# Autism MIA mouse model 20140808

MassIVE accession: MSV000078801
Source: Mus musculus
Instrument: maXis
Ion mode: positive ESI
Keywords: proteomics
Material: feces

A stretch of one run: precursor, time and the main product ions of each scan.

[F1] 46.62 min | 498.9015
158.961   25 | 167.079   27 | 174.094   31 | 177.095   23 | 179.178   25 | 188.099   24 | 226.953   100 | 226.983   27 | 234.146   53 | 240.164   26 | 263.170   19 | 300.235   19 | 304.980   26 | 311.256   24 | 347.262   22 | 362.907   21 | 385.289   19 | 386.226   22 | 391.327   27 | 427.155   23 | 430.911   23 | 432.360   21 | 432.907   24 | 441.321   28 | 455.337   41 | 458.346   22 | 466.818   28 | 472.130   34 | 475.428   20 | 480.457   22 | 481.430   19 | 482.355   21 | 496.298   22 | 496.382   76 | 497.387   36 | 498.902   24

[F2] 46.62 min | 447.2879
136.078   11 | 145.911   13 | 176.064   9 | 194.837   8 | 227.058   13 | 242.927   10 | 243.945   11 | 300.186   9 | 315.155   10 | 321.202   12 | 327.192   10 | 329.233   11 | 370.328   12 | 379.197   8 | 379.287   12 | 381.128   11 | 381.299   100 | 381.419   8 | 382.304   30 | 383.298   11 | 383.889   9 | 384.782   8 | 386.250   13 | 389.237   10 | 393.221   9 | 398.070   11 | 401.270   9 | 418.247   10 | 419.093   13 | 423.292   9 | 424.316   10 | 444.322   15 | 444.787   9 | 445.261   26 | 445.293   10 | 445.320   40

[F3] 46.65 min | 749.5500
121.102   35 | 130.158   38 | 155.012   42 | 184.077   59 | 209.152   34 | 274.911   48 | 335.222   47 | 362.912   40 | 387.181   37 | 425.202   41 | 477.194   57 | 525.346   35 | 565.404   48 | 575.501   34 | 581.302   34 | 605.569   35 | 629.703   37 | 630.771   34 | 661.341   38 | 670.505   37 | 678.520   34 | 680.431   54 | 681.154   41 | 681.442   38 | 683.455   37 | 709.370   50 | 710.366   56 | 710.510   43 | 711.393   88 | 716.959   41 | 746.465   63 | 746.710   37 | 747.470   42 | 747.478   40 | 747.593   53 | 749.543   100

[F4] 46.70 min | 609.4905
142.953   47 | 164.916   76 | 223.050   41 | 259.157   44 | 285.240   46 | 293.211   43 | 299.113   43 | 300.149   44 | 317.182   49 | 318.209   42 | 330.243   45 | 332.229   47 | 353.250   51 | 355.204   54 | 407.958   43 | 423.301   43 | 447.206   55 | 448.321   52 | 461.245   43 | 471.184   45 | 477.173   42 | 499.889   43 | 506.266   43 | 526.271   44 | 568.259   56 | 576.364   54 | 577.362   44 | 590.446   51 | 590.489   47 | 606.375   77 | 606.456   45 | 607.282   100 | 607.350   41 | 607.478   73 | 607.621   41

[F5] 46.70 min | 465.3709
175.104   15 | 194.009   29 | 240.150   43 | 256.320   46 | 301.222   48 | 307.943   62 | 367.251   45 | 382.446   32 | 395.164   32 | 399.238   38 | 415.422   39 | 422.778   36 | 424.173   33 | 424.218   24 | 439.340   46 | 449.231   38 | 462.254   37 | 462.361   42 | 462.664   43 | 462.741   29 | 463.314   42 | 463.359   29 | 465.368   100

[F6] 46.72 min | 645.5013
117.013   16 | 167.977   15 | 215.134   13 | 216.150   18 | 232.124   14 | 248.134   14 | 255.999   17 | 285.231   14 | 287.017   13 | 339.288   14 | 371.159   13 | 373.221   15 | 419.258   14 | 440.146   13 | 477.057   18 | 496.522   15 | 497.284   16 | 533.224   14 | 576.328   13 | 577.436   14 | 578.508   27 | 579.492   14 | 587.349   14 | 602.447   16 | 602.706   15 | 612.385   15 | 613.926   14 | 624.461   13 | 639.421   17 | 642.401   15 | 642.480   26 | 643.483   17 | 643.530   25 | 643.618   14 | 643.878   15 | 645.502   100

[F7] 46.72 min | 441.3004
108.042   37 | 120.963   43 | 163.040   52 | 174.122   39 | 176.991   52 | 181.093   47 | 204.134   49 | 207.151   51 | 229.201   18 | 277.106   17 | 325.208   55 | 339.193   28 | 371.164   84 | 373.171   19 | 374.267   43 | 388.278   61 | 389.259   27 | 401.878   11 | 402.277   36 | 404.213   38 | 404.389   44 | 405.329   43 | 424.383   30 | 438.242   33 | 438.358   40 | 438.808   45 | 439.141   33 | 439.270   27 | 439.316   29 | 439.352   100 | 441.294   72

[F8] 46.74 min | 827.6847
185.146   12 | 207.998   28 | 226.948   16 | 250.217   16 | 314.928   13 | 345.016   17 | 346.657   12 | 357.368   13 | 381.299   72 | 382.299   33 | 383.303   13 | 391.255   14 | 397.435   15 | 411.204   12 | 415.222   14 | 461.193   16 | 469.364   100 | 470.362   62 | 471.367   24 | 495.288   12 | 545.329   12 | 555.212   12 | 556.281   13 | 566.897   12 | 651.643   13 | 692.438   12 | 695.534   13 | 761.565   19 | 771.479   23 | 785.500   12 | 789.003   12 | 823.547   26 | 824.649   18 | 825.428   20 | 825.539   13 | 825.686   15

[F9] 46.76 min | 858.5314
109.095   32 | 120.966   24 | 123.112   27 | 149.100   26 | 167.980   22 | 207.998   96 | 216.920   28 | 226.949   100 | 227.956   24 | 362.914   23 | 371.170   26 | 409.267   25 | 413.247   30 | 413.279   21 | 465.391   23 | 499.407   23 | 501.229   24 | 527.365   21 | 554.369   21 | 559.512   21 | 569.243   21 | 604.441   27 | 649.508   21 | 651.328   23 | 651.540   39 | 662.249   22 | 703.897   30 | 722.493   22 | 723.568   21 | 748.413   25 | 762.997   22 | 841.483   25 | 855.570   35 | 856.502   38 | 856.596   32 | 858.528   41

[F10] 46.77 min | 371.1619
105.064   19 | 133.095   16 | 135.115   22 | 149.001   19 | 189.966   8 | 192.879   3 | 229.189   19 | 236.141   17 | 247.241   9 | 261.067   15 | 268.802   18 | 273.142   17 | 278.900   25 | 301.286   20 | 313.282   13 | 321.073   12 | 331.152   23 | 369.264   16 | 371.165   100

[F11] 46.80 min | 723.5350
107.088   18 | 130.085   14 | 146.979   13 | 147.124   12 | 158.963   15 | 166.915   17 | 173.009   16 | 188.151   13 | 202.117   14 | 225.225   15 | 226.953   43 | 277.127   13 | 308.344   15 | 315.243   15 | 349.239   21 | 363.908   14 | 369.051   14 | 381.291   12 | 385.168   13 | 437.237   13 | 444.246   15 | 473.327   17 | 534.251   16 | 543.506   16 | 544.511   19 | 562.518   15 | 587.498   14 | 592.488   13 | 653.819   14 | 685.439   100 | 685.560   14 | 686.446   38 | 687.422   18 | 719.556   17 | 721.489   20 | 723.541   57

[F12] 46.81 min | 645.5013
135.092   34 | 197.977   37 | 198.973   34 | 202.960   31 | 217.920   30 | 230.106   36 | 263.163   52 | 290.943   37 | 298.253   38 | 344.241   41 | 365.265   40 | 372.163   31 | 374.160   35 | 404.217   44 | 408.262   33 | 430.898   33 | 430.935   33 | 439.145   34 | 469.355   31 | 505.205   32 | 513.242   31 | 547.471   42 | 561.721   39 | 578.512   61 | 591.861   37 | 595.393   42 | 625.417   35 | 640.489   40 | 642.443   51 | 642.510   68 | 642.542   35 | 643.402   36 | 643.520   71 | 643.764   48 | 645.496   100

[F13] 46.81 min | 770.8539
158.960   28 | 164.005   33 | 184.098   26 | 193.001   23 | 195.000   23 | 226.953   100 | 226.985   37 | 258.187   23 | 274.195   26 | 286.214   27 | 315.221   29 | 330.285   26 | 375.253   28 | 375.284   22 | 430.914   43 | 453.145   27 | 467.307   29 | 470.329   26 | 498.896   52 | 503.352   22 | 504.727   31 | 566.877   27 | 567.215   29 | 633.428   32 | 634.916   52 | 639.492   26 | 640.535   28 | 670.462   24 | 707.569   31 | 709.533   26 | 749.481   32 | 750.521   23 | 767.460   25 | 767.585   29 | 768.480   30 | 768.578   45

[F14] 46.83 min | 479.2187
56.013   38 | 142.947   42 | 151.149   42 | 173.019   64 | 202.122   49 | 210.034   59 | 213.111   43 | 217.130   41 | 229.972   52 | 249.164   51 | 258.173   34 | 259.190   51 | 271.983   69 | 278.189   41 | 293.245   41 | 298.039   39 | 298.915   36 | 310.321   90 | 311.212   37 | 315.231   46 | 359.290   50 | 381.308   47 | 397.250   39 | 412.341   43 | 435.208   51 | 435.365   36 | 436.376   42 | 436.424   39 | 438.349   40 | 439.357   38 | 461.209   100 | 463.214   36 | 465.235   72 | 477.196   53 | 477.286   44 | 477.349   60

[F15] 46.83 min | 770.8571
121.101   25 | 146.981   32 | 147.983   23 | 158.965   24 | 184.075   22 | 214.158   22 | 221.965   23 | 226.947   100 | 243.140   22 | 375.271   21 | 430.919   26 | 431.900   22 | 434.283   24 | 446.913   23 | 497.389   24 | 498.897   65 | 499.917   24 | 501.194   35 | 554.578   21 | 566.874   26 | 566.924   28 | 567.279   24 | 590.524   22 | 591.380   23 | 615.257   22 | 628.556   23 | 634.862   27 | 640.492   37 | 702.497   25 | 702.855   34 | 709.514   25 | 765.512   23 | 766.565   38 | 767.564   35 | 768.487   30 | 768.566   42

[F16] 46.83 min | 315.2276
107.964   31 | 176.940   43 | 194.179   32 | 204.094   39 | 220.055   5 | 232.133   31 | 272.029   25 | 275.011   19 | 315.227   100

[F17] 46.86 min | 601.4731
58.080   52 | 142.937   100 | 160.906   44 | 189.046   45 | 216.051   50 | 226.950   60 | 249.155   56 | 279.166   52 | 293.144   52 | 319.226   45 | 320.221   57 | 379.381   47 | 414.407   42 | 416.665   49 | 421.211   42 | 436.915   47 | 438.204   56 | 451.199   45 | 469.363   51 | 517.235   52 | 530.249   43 | 536.398   51 | 554.153   50 | 555.197   44 | 557.331   45 | 564.309   48 | 567.782   45 | 590.510   42 | 598.496   47 | 599.392   53 | 599.457   62 | 601.465   100

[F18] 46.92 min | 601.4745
142.940   23 | 146.976   24 | 158.966   30 | 164.919   22 | 166.031   26 | 197.194   23 | 198.971   30 | 226.954   40 | 282.270   24 | 294.940   28 | 315.231   23 | 323.197   30 | 325.229   29 | 329.260   35 | 334.205   24 | 347.238   30 | 362.926   27 | 379.249   31 | 381.083   28 | 466.304   23 | 469.366   31 | 470.358   22 | 470.444   27 | 487.226   28 | 489.216   27 | 508.409   22 | 517.239   24 | 537.453   23 | 541.447   25 | 556.237   23 | 564.531   23 | 566.905   25 | 587.591   22 | 599.266   30 | 599.472   93 | 601.467   100

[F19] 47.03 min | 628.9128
142.942   23 | 192.142   25 | 206.942   26 | 216.135   20 | 224.008   23 | 226.951   24 | 227.960   24 | 242.926   18 | 274.936   21 | 317.211   21 | 331.651   21 | 379.242   18 | 421.885   23 | 422.882   24 | 430.953   26 | 470.371   19 | 485.113   27 | 491.224   24 | 495.358   17 | 531.422   18 | 564.305   36 | 577.489   19 | 588.276   19 | 614.410   27 | 625.455   43 | 625.489   32 | 625.853   36 | 626.474   33 | 626.492   31 | 626.511   27 | 626.813   19 | 628.913   100

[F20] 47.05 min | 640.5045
65.045   23 | 98.935   23 | 106.945   22 | 131.008   24 | 148.009   23 | 152.155   23 | 158.961   22 | 199.984   24 | 226.951   41 | 242.926   23 | 243.146   25 | 245.220   23 | 273.184   24 | 357.292   26 | 371.163   34 | 381.295   24 | 422.228   28 | 434.226   27 | 438.263   27 | 498.652   25 | 501.210   27 | 507.131   30 | 514.869   23 | 520.565   23 | 575.504   23 | 599.265   28 | 605.341   25 | 606.397   84 | 606.902   68 | 607.409   51 | 608.436   29 | 609.851   26 | 624.562   25 | 637.510   36 | 638.491   26 | 640.502   100

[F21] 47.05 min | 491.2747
125.137   15 | 150.965   18 | 178.916   25 | 195.013   24 | 216.925   17 | 226.951   28 | 227.965   22 | 233.131   20 | 322.344   29 | 355.963   22 | 362.903   19 | 386.182   20 | 388.146   19 | 388.859   28 | 390.960   32 | 412.895   16 | 422.175   17 | 423.324   23 | 433.352   28 | 444.270   18 | 451.364   24 | 452.395   24 | 453.351   20 | 453.375   16 | 453.391   26 | 460.283   25 | 461.201   27 | 467.353   27 | 472.262   23 | 475.275   24 | 475.435   16 | 480.360   19 | 484.356   32 | 488.786   28 | 489.296   20 | 491.277   100

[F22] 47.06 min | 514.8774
103.858   17 | 107.969   18 | 142.940   32 | 155.028   16 | 158.963   21 | 174.945   21 | 178.052   16 | 198.975   98 | 216.151   22 | 216.980   18 | 226.959   43 | 232.912   16 | 242.931   100 | 243.946   23 | 244.931   17 | 258.186   18 | 267.180   16 | 302.314   16 | 310.912   18 | 315.203   18 | 318.001   17 | 347.390   20 | 364.913   19 | 378.271   17 | 381.301   65 | 401.316   18 | 420.371   17 | 421.210   57 | 437.290   19 | 449.220   16 | 449.343   17 | 490.392   24 | 512.300   21 | 513.176   23 | 513.260   50 | 513.353   18

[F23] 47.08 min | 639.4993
142.942   14 | 157.103   13 | 158.966   21 | 189.093   12 | 226.956   21 | 228.823   14 | 232.131   16 | 242.929   25 | 243.957   12 | 294.937   13 | 297.159   13 | 313.125   13 | 313.255   13 | 362.922   25 | 364.939   22 | 419.683   14 | 421.290   14 | 430.888   18 | 446.875   12 | 501.199   19 | 573.155   19 | 597.230   19 | 598.313   12 | 599.279   13 | 605.337   14 | 606.393   35 | 606.902   17 | 607.400   29 | 607.901   14 | 636.410   12 | 636.890   15 | 637.195   15 | 637.499   22 | 637.547   21 | 637.976   12 | 639.497   100

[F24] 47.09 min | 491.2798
158.956   86 | 158.973   53 | 175.951   50 | 195.006   62 | 207.100   55 | 216.921   54 | 218.916   51 | 221.812   54 | 226.952   67 | 286.093   49 | 310.236   46 | 353.255   51 | 357.144   64 | 366.904   100 | 390.367   42 | 417.836   72 | 421.237   46 | 425.119   56 | 425.164   60 | 426.128   46 | 430.919   50 | 443.140   46 | 449.167   55 | 451.326   58 | 451.333   49 | 452.371   56 | 469.196   47 | 476.308   45 | 480.348   49 | 488.290   45 | 488.339   59 | 488.492   44 | 489.299   45 | 489.337   54 | 489.526   49 | 489.746   54

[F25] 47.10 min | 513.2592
106.960   21 | 124.940   20 | 142.951   21 | 149.151   25 | 174.943   23 | 175.154   27 | 198.926   20 | 198.974   100 | 199.980   22 | 211.844   21 | 226.949   47 | 242.924   61 | 244.925   20 | 269.059   24 | 301.212   30 | 310.917   23 | 319.115   21 | 381.299   48 | 421.211   38 | 423.229   21 | 445.384   20 | 446.753   29 | 469.361   24 | 471.138   20 | 471.362   26 | 472.274   19 | 474.125   22 | 476.266   25 | 494.348   19 | 510.340   28 | 510.823   31 | 511.318   31 | 511.376   20

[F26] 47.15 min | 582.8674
49.062   33 | 88.933   28 | 106.953   37 | 121.104   27 | 124.942   35 | 142.963   31 | 144.940   28 | 158.968   35 | 164.925   33 | 166.918   34 | 171.103   27 | 174.938   35 | 198.975   100 | 226.951   44 | 242.923   51 | 294.957   31 | 301.205   33 | 362.923   33 | 363.372   31 | 363.907   28 | 363.933   27 | 378.901   28 | 421.211   96 | 422.211   37 | 423.192   31 | 447.890   27 | 451.216   29 | 465.052   28 | 469.368   30 | 477.208   45 | 513.263   52 | 515.246   45 | 547.368   41 | 559.286   33 | 579.484   31 | 580.413   40

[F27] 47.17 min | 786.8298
106.954   27 | 122.925   22 | 167.986   25 | 174.938   25 | 187.035   25 | 198.977   30 | 216.924   26 | 222.771   26 | 226.954   100 | 227.959   23 | 234.234   23 | 242.929   74 | 319.218   26 | 330.883   25 | 362.934   31 | 371.751   24 | 421.211   40 | 446.879   23 | 469.381   49 | 485.783   27 | 498.905   31 | 513.246   30 | 514.945   24 | 515.911   30 | 566.895   25 | 582.885   34 | 583.873   25 | 613.157   23 | 648.439   31 | 649.241   27 | 649.512   23 | 688.467   23 | 717.215   24 | 718.837   40 | 722.937   25 | 784.603   33

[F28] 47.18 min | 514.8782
90.973   17 | 106.957   16 | 140.987   12 | 147.040   14 | 157.142   13 | 174.055   19 | 174.935   12 | 177.975   15 | 198.977   56 | 218.915   12 | 226.947   19 | 233.149   13 | 242.925   60 | 243.939   14 | 244.932   14 | 250.870   14 | 314.885   16 | 362.928   12 | 378.274   13 | 378.902   20 | 379.912   12 | 381.318   26 | 382.307   12 | 390.444   23 | 414.273   13 | 421.214   24 | 422.206   15 | 430.381   16 | 430.916   12 | 450.384   12 | 465.103   13 | 473.290   14 | 474.304   15 | 495.242   14 | 511.994   18 | 513.257   100

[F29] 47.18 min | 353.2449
148.934   26 | 226.951   27 | 296.828   29 | 322.192   22 | 332.343   31 | 349.914   21 | 351.229   31 | 353.242   100

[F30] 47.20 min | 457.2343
124.935   22 | 143.021   13 | 164.912   23 | 305.675   26 | 325.259   21 | 339.297   28 | 352.237   17 | 361.269   18 | 374.241   29 | 389.295   34 | 391.016   25 | 392.976   8 | 397.292   20 | 402.306   21 | 403.280   25 | 416.293   33 | 420.878   18 | 434.886   31 | 437.207   23 | 454.738   24 | 455.208   41 | 455.275   32 | 455.319   24 | 455.357   25 | 455.364   54 | 455.425   17 | 457.234   100

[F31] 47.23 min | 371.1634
141.077   20 | 217.822   15 | 259.216   25 | 267.184   11 | 283.032   24 | 355.261   35 | 368.248   29 | 368.446   24 | 369.252   25 | 369.393   19 | 371.158   100

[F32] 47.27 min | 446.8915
107.968   19 | 132.022   15 | 138.089   10 | 139.070   15 | 159.965   17 | 162.928   17 | 174.945   31 | 175.031   9 | 188.060   14 | 226.955   55 | 226.976   15 | 242.925   100 | 243.941   30 | 246.148   10 | 261.022   29 | 283.860   16 | 310.911   25 | 314.967   18 | 364.143   18 | 377.278   12 | 379.270   15 | 380.898   25 | 381.297   22 | 382.288   21 | 384.430   11 | 399.284   13 | 401.253   18 | 404.358   23 | 428.388   18 | 441.399   19 | 444.245   11 | 445.161   23 | 445.285   22 | 445.318   23 | 445.352   20 | 445.390   21

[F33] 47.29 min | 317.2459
141.065   27 | 189.943   21 | 208.262   31 | 250.175   25 | 300.143   19 | 315.149   24 | 317.242   100

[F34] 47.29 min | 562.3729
104.120   30 | 106.945   33 | 144.941   51 | 158.066   26 | 158.961   94 | 226.951   100 | 294.937   32 | 308.125   31 | 334.172   32 | 358.156   27 | 362.924   27 | 389.301   28 | 430.917   90 | 448.162   26 | 453.384   30 | 469.978   26 | 477.171   26 | 493.145   26 | 494.326   37 | 497.128   25 | 498.441   27 | 515.331   34 | 517.170   25 | 525.246   25 | 529.859   30 | 533.279   41 | 556.002   27 | 558.701   37 | 559.392   49 | 559.461   36 | 559.524   68 | 560.319   26 | 560.445   52 | 560.525   77

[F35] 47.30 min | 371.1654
115.895   11 | 137.879   100 | 141.082   66 | 150.978   66 | 168.010   71 | 242.963   68 | 368.409   79 | 369.209   64 | 369.282   73 | 369.380   73

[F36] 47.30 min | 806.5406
109.099   20 | 120.963   21 | 146.119   25 | 151.141   23 | 158.966   20 | 159.974   18 | 164.921   23 | 184.064   20 | 208.000   20 | 209.001   21 | 226.955   100 | 238.250   19 | 265.952   19 | 274.075   21 | 301.088   19 | 362.930   46 | 433.442   25 | 439.962   20 | 446.887   19 | 486.352   21 | 623.466   28 | 624.479   35 | 639.581   21 | 669.424   24 | 681.423   20 | 682.488   20 | 700.353   20 | 702.868   19 | 722.362   25 | 738.539   40 | 739.546   76 | 740.544   19 | 761.540   22 | 802.602   22 | 804.539   39 | 804.583   25

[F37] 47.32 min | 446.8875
91.982   4 | 107.971   43 | 116.148   14 | 156.143   23 | 174.936   52 | 196.966   18 | 226.943   31 | 226.964   26 | 240.959   31 | 242.924   100 | 277.080   18 | 278.180   20 | 311.132   35 | 312.343   14 | 313.149   19 | 346.654   19 | 367.158   9 | 381.296   49 | 382.304   23 | 405.306   21 | 407.142   15 | 407.310   27 | 412.229   27 | 423.304   19 | 424.376   24 | 427.351   11 | 444.324   23 | 444.814   32 | 445.258   29 | 445.288   53 | 445.313   27 | 445.321   22

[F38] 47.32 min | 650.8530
106.951   27 | 142.961   32 | 147.046   28 | 190.918   30 | 198.979   52 | 199.988   30 | 218.146   30 | 242.927   65 | 243.165   30 | 264.269   30 | 269.132   29 | 317.198   28 | 331.894   27 | 364.278   30 | 378.895   96 | 410.438   28 | 421.205   35 | 446.899   32 | 447.909   41 | 507.467   28 | 513.252   78 | 514.237   29 | 526.863   29 | 567.953   35 | 577.385   30 | 581.370   27 | 583.161   35 | 583.468   35 | 584.378   100 | 608.064   28 | 608.344   31 | 630.893   35 | 647.255   32 | 647.430   34 | 648.216   29 | 648.430   35

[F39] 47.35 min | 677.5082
45.980   20 | 106.946   20 | 142.960   22 | 158.967   39 | 164.917   29 | 185.055   26 | 186.125   22 | 226.952   41 | 315.237   22 | 353.243   23 | 361.161   21 | 362.927   20 | 377.292   23 | 424.911   27 | 436.287   21 | 437.203   23 | 446.883   27 | 499.374   24 | 510.441   21 | 540.346   22 | 542.961   22 | 591.456   23 | 595.852   22 | 607.411   32 | 611.244   28 | 611.270   30 | 611.475   22 | 633.267   20 | 651.276   22 | 654.370   22 | 673.482   21 | 675.262   27 | 675.316   26 | 675.465   78 | 675.557   43 | 677.504   100

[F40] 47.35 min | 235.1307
96.920   25 | 104.142   43 | 183.872   28 | 214.820   30 | 233.118   28 | 235.133   100
